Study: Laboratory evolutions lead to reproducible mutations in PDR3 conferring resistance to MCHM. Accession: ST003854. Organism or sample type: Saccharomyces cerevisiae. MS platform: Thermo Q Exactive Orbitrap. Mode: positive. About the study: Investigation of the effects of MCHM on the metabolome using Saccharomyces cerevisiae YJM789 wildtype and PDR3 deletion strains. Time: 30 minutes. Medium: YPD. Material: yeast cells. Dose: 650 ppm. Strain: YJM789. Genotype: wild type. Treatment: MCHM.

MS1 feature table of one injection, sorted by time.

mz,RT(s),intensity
309.130,135,3.1e5
602.261,135,2.9e5
255.145,135,2.9e5
500.243,135,2.6e5
490.215,135,2.4e5
329.219,135,1.3e5
138.996,135,8.5e4
402.199,136,1.8e6
261.120,136,1.5e6
532.773,136,1.5e6
348.071,136,6.8e5
277.140,136,6.6e5
486.727,136,5.3e5
458.188,136,4.4e5
600.262,136,4.1e5
459.220,136,3.8e5
349.136,136,3.7e5
415.194,136,3.2e5
559.287,136,3.2e5
389.167,136,3.0e5
434.152,136,2.4e5
503.248,136,1.7e5
521.221,137,1.1e6
669.321,137,1.0e6
599.279,137,8.6e5
445.205,137,7.8e5
259.129,137,6.0e5
588.805,137,4.8e5
329.194,137,4.3e5
691.303,137,3.6e5
671.300,137,3.5e5
506.242,137,3.3e5
596.229,137,3.2e5
254.143,137,2.6e5
576.253,137,2.4e5
523.214,137,2.4e5
83.072,137,2.4e5
330.060,137,1.7e5
338.058,137,1.6e5
570.278,137,1.5e5
684.332,137,1.3e5
83.083,137,1.1e5
131.035,137,9.8e4
369.298,137,8.4e4
220.093,138,1.6e6
575.286,138,9.1e5
303.130,138,8.0e5
454.728,138,6.7e5
515.222,138,5.0e5
530.258,138,3.2e5
335.156,138,3.0e5
586.280,138,3.0e5
418.193,138,2.0e5
529.225,138,1.7e5
131.082,138,9.6e4
230.248,138,7.9e4
295.074,139,1.3e6
184.074,139,1.1e6
502.245,139,7.6e5
731.853,139,7.2e5
517.226,139,6.3e5
247.104,139,5.9e5
305.110,139,5.7e5
251.626,139,5.3e5
742.843,139,4.4e5
740.367,139,3.5e5
604.258,139,3.3e5
452.176,139,2.6e5
572.267,139,2.3e5
587.250,139,1.6e5
696.332,139,2.1e6
573.252,139,1.7e6
284.640,139,8.7e5
404.178,139,7.8e5
287.077,139,6.1e5
194.066,139,4.1e5
213.582,139,4.0e5
392.186,139,3.9e5
291.130,139,3.5e5
714.342,139,3.4e5
655.305,139,2.8e5
326.052,139,2.0e5
393.144,140,1.6e6
170.066,140,9.1e5
715.832,140,7.9e5
211.108,140,5.3e5
651.271,140,3.4e5
656.305,140,2.7e5
630.272,140,2.6e5
625.295,140,2.1e5
663.258,140,1.4e5
333.141,141,2.0e6
687.295,141,1.8e6
567.284,141,1.4e6
575.251,141,1.3e6
576.351,141,8.4e5
288.679,141,8.3e5
689.274,141,6.8e5
433.167,141,5.4e5
419.178,141,5.2e5
613.294,141,5.2e5
490.179,141,4.2e5
315.148,141,3.7e5
271.632,141,3.5e5
632.266,141,3.4e5
226.155,141,2.8e5
319.151,141,2.6e5
616.258,141,2.5e5
497.734,141,2.5e5
367.190,141,2.2e5
578.276,141,2.0e5
324.059,141,1.9e5
307.151,141,1.7e5
230.630,141,1.6e5
348.152,141,1.5e5
314.587,141,1.4e5
306.601,141,1.4e5
305.646,142,1.1e6
522.187,142,1.1e6
448.203,142,5.3e5
511.749,142,4.8e5
560.232,142,4.2e5
477.718,142,3.9e5
533.221,142,3.6e5
686.311,142,3.2e5
602.242,142,2.8e5
387.199,142,2.7e5
341.165,142,2.5e5
400.183,142,2.5e5
277.115,142,2.4e5
681.321,142,2.4e5
181.074,142,1.5e5
376.146,142,1.5e5
126.055,142,1.1e5
230.150,142,1.1e5
640.295,143,1.8e6
652.301,143,1.1e6
620.253,143,1.0e6
303.146,143,1.0e6
321.141,143,5.5e5
660.813,143,4.6e5
412.144,143,4.1e5
405.685,143,3.8e5
238.155,143,3.0e5
318.055,143,2.9e5
464.711,143,2.8e5
252.663,143,2.5e5
364.240,143,1.8e5
61.043,143,1.2e5
394.194,143,1.4e6
453.720,143,1.4e6
399.193,143,1.3e6
139.575,143,1.2e6
441.702,143,6.5e5
390.693,143,6.4e5
662.275,143,6.1e5
213.124,143,4.3e5
107.066,143,2.9e5
249.674,143,2.4e5
127.039,143,2.4e5
360.152,143,2.0e5
127.087,143,1.5e5
85.029,143,1.4e5
382.245,143,1.2e5
130.522,143,1.1e5
226.119,143,1.1e5
71.061,143,1.1e5
259.154,143,9.7e4
109.525,143,8.1e4
156.991,143,7.8e4
319.645,144,1.3e6
547.269,144,9.6e5
448.168,144,6.9e5
610.781,144,5.3e5
219.134,144,5.0e5
135.582,144,4.6e5
115.069,144,4.3e5
638.282,144,4.1e5
289.643,144,4.0e5
136.584,144,3.3e5
259.129,144,2.9e5
619.296,144,2.5e5
431.188,144,1.6e5
534.218,144,1.3e5
401.287,144,1.3e5
178.991,144,1.3e5
199.181,144,9.0e4
402.199,145,1.8e6
287.077,145,1.1e6
469.715,145,9.7e5
434.196,145,9.6e5
235.671,145,6.3e5
197.092,145,5.3e5
558.253,145,5.2e5
212.140,145,4.5e5
342.156,145,3.9e5
586.272,145,3.8e5
191.626,145,3.4e5
310.168,145,2.7e5
112.051,145,2.1e5
